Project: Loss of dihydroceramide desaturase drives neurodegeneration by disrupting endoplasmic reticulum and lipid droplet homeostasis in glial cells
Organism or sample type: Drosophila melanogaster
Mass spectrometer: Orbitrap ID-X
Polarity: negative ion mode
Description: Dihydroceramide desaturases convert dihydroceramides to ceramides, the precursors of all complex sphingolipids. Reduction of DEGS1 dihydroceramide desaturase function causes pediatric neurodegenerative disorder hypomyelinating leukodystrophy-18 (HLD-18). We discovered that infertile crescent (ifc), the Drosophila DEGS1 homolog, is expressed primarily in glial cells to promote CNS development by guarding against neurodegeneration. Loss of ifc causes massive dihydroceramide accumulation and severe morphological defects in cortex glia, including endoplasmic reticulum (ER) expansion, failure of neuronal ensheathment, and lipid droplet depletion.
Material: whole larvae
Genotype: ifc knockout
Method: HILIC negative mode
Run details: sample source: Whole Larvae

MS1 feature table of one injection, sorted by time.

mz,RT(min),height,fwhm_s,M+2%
283.030,5.32,1.5e4,11,-
267.073,5.32,1.3e4,3,-
360.129,5.36,8.8e4,8,3
145.051,5.36,5.5e4,11,-
168.043,5.36,4.2e4,9,-
149.045,5.36,3.7e4,4,-
116.929,5.36,2.6e4,17,-
125.007,5.36,2.1e4,8,-
83.014,5.36,1.6e4,7,-
125.900,5.36,1.6e4,6,-
547.171,5.37,4.2e4,7,-
249.022,5.37,2.4e4,7,-
348.106,5.37,1.7e4,7,-
153.017,5.37,1.6e4,24,-
271.004,5.38,1.3e4,6,-
369.109,5.38,1.2e4,7,-
217.030,5.39,7.0e4,13,-
141.017,5.39,2.0e4,7,-
121.041,5.39,1.6e4,4,-
173.490,5.39,1.3e4,4,-
87.009,5.40,1.1e5,7,-
87.045,5.40,1.4e4,31,-
131.035,5.40,1.7e5,21,-
366.108,5.40,1.2e5,10,-
125.024,5.40,4.7e4,6,-
95.980,5.40,4.4e4,3,-
147.030,5.40,3.6e4,15,-
79.957,5.40,2.2e4,7,-
157.052,5.40,1.7e4,2,-
217.035,5.40,1.7e4,10,-
257.115,5.40,1.4e4,9,-
548.175,5.40,1.2e4,9,-
546.175,5.40,1.2e4,6,-
85.030,5.41,5.2e4,9,-
304.071,5.41,5.0e4,10,-
95.014,5.41,3.9e4,29,-
216.036,5.41,1.5e4,15,-
149.045,5.42,5.4e4,4,-
124.010,5.42,2.1e4,7,-
107.035,5.42,1.7e4,12,-
253.218,5.42,1.3e4,34,-
124.010,5.43,1.3e4,9,-
87.009,5.44,1.0e5,6,-
141.021,5.44,2.9e4,2,-
162.049,5.44,2.1e4,19,-
121.041,5.44,1.9e4,7,-
74.025,5.45,1.1e5,1,-
91.030,5.45,3.9e4,32,-
202.068,5.45,1.6e4,6,-
72.017,5.45,1.5e4,27,-
91.022,5.46,1.1e5,2,-
233.022,5.46,2.5e4,8,-
207.051,5.47,9.9e4,9,-
99.020,5.47,7.0e4,4,-
222.062,5.47,5.2e4,14,-
240.052,5.47,3.3e4,10,-
547.170,5.47,2.9e4,3,-
116.025,5.47,1.8e4,26,-
132.929,5.47,1.5e4,30,-
75.009,5.47,1.4e4,29,-
241.012,5.47,1.3e4,6,-
74.991,5.47,1.3e4,13,-
471.071,5.47,8.2e4,5,-
307.115,5.47,3.5e4,7,-
134.047,5.47,3.2e4,3,-
141.021,5.47,3.1e4,2,-
359.119,5.47,2.9e4,12,-
173.488,5.47,2.6e4,10,-
96.960,5.47,1.6e4,13,-
597.155,5.47,1.5e4,1,-
71.015,5.47,1.4e4,7,-
368.037,5.47,1.3e4,9,-
74.025,5.48,1.9e5,3,-
173.093,5.48,2.3e4,9,-
96.970,5.48,1.3e4,2,-
346.043,5.49,3.8e4,9,-
98.025,5.49,3.5e4,16,-
116.035,5.49,2.2e4,58,-
534.108,5.49,1.4e4,7,-
123.902,5.50,4.4e4,7,-
175.025,5.50,3.5e4,11,-
202.071,5.50,3.2e4,6,-
124.040,5.50,1.3e4,20,-
306.100,5.50,1.7e4,8,-
91.022,5.51,1.2e5,5,-
171.078,5.51,3.9e4,9,-
138.031,5.51,1.6e4,10,-
96.970,5.51,1.2e4,3,-
88.040,5.52,1.6e5,24,-
693.121,5.52,1.2e5,6,-
76.970,5.52,9.5e4,8,-
130.087,5.53,1.3e5,7,-
119.054,5.53,1.2e5,7,-
347.052,5.53,7.1e4,8,-
83.025,5.53,5.7e4,5,-
527.125,5.53,5.1e4,9,-
134.047,5.53,2.8e4,2,-
141.021,5.53,2.7e4,6,-
596.120,5.53,2.3e4,5,-
93.001,5.53,2.1e4,13,-
116.934,5.53,1.7e4,38,-
202.086,5.53,1.6e4,7,-
251.097,5.53,1.3e4,7,-
202.084,5.54,3.3e4,8,-
225.186,5.54,2.7e4,52,-
199.170,5.54,1.8e4,51,-
95.980,5.54,4.4e4,4,-
597.157,5.54,3.4e4,5,-
99.020,5.55,6.7e4,4,-
125.900,5.55,2.2e4,29,-
93.010,5.56,1.9e5,3,-
693.122,5.56,7.6e4,4,-
160.061,5.56,4.2e4,9,-
114.936,5.56,2.9e4,27,-
346.071,5.56,1.5e4,8,-
141.031,5.56,1.5e4,13,-
471.073,5.56,1.2e4,3,-
250.093,5.57,1.1e5,9,-
146.046,5.57,7.6e4,2,-
112.052,5.57,6.5e4,42,-
286.105,5.57,5.2e4,12,-
97.041,5.57,4.6e4,2,-
352.064,5.57,3.2e4,19,-
547.171,5.57,2.8e4,6,-
157.052,5.57,2.1e4,9,-
341.109,5.57,1.8e4,9,-
596.121,5.57,1.4e4,2,-
201.125,5.57,1.3e4,8,-
137.036,5.57,1.3e4,9,-
188.057,5.57,1.9e5,7,-
424.034,5.57,2.3e4,5,-
144.067,5.57,1.5e4,10,-
202.064,5.57,1.3e4,9,-
83.025,5.58,5.7e4,3,-
688.174,5.58,2.2e4,7,-
125.899,5.58,1.5e4,16,-
71.015,5.58,1.2e4,3,-
102.056,5.59,7.7e4,3,-
87.009,5.60,8.2e4,1,-
116.035,5.60,2.2e4,29,-
171.006,5.60,1.5e4,7,-
157.052,5.60,1.4e4,2,-
166.054,5.61,4.9e4,8,-
97.041,5.61,3.7e4,2,-
98.025,5.61,3.2e4,26,-
527.125,5.61,2.4e4,3,-
257.078,5.61,2.2e4,7,-
99.020,5.61,6.0e4,6,-
87.009,5.62,9.2e4,2,-
99.009,5.62,5.8e4,3,-
141.021,5.63,2.5e4,15,-
187.025,5.63,2.0e4,8,-
167.021,5.64,3.4e4,2,-
354.228,5.64,2.8e4,3,-
314.197,5.64,1.4e4,4,-
131.046,5.64,2.5e4,3,-
125.024,5.65,4.9e4,13,-
99.045,5.65,1.2e4,11,-
203.067,5.66,2.7e4,11,-
293.099,5.67,8.5e4,10,-
488.163,5.67,3.1e4,7,-
83.014,5.67,2.0e4,8,-
115.040,5.67,1.2e4,30,-
131.035,5.68,1.6e5,8,-
131.046,5.70,4.0e4,6,-
83.014,5.70,2.0e4,6,-
87.009,5.71,1.1e5,5,-
125.024,5.71,5.7e4,8,-
173.489,5.71,2.2e4,4,-
306.065,5.71,1.6e4,2,-
97.030,5.71,1.5e4,15,-
152.534,5.71,1.1e5,2,-
85.029,5.71,4.7e4,3,-
149.045,5.71,2.6e4,10,-
99.009,5.72,1.1e5,12,-
306.072,5.72,2.0e4,2,-
118.051,5.73,1.8e5,8,-
87.009,5.73,1.0e5,5,-
315.081,5.74,6.2e4,11,-
85.030,5.74,4.4e4,7,-
231.062,5.74,1.5e4,6,-
147.051,5.74,1.4e4,5,-
103.059,5.75,3.6e4,12,-
614.162,5.75,1.7e4,6,-
117.022,5.75,8.8e4,7,-
117.022,5.75,6.2e4,6,-
117.023,5.75,1.6e4,8,-
73.030,5.75,1.3e4,4,-
217.083,5.75,1.2e4,9,-
147.043,5.76,5.9e4,10,-
153.036,5.76,2.5e4,5,-
288.066,5.76,1.7e4,7,-
129.019,5.76,1.4e4,13,-
123.902,5.77,5.7e4,19,-
653.142,5.77,1.7e4,9,-
168.028,5.78,5.8e4,15,-
173.488,5.78,2.8e4,5,-
613.162,5.78,8.7e4,6,12
665.121,5.78,1.7e4,5,-
635.145,5.78,1.5e4,5,-
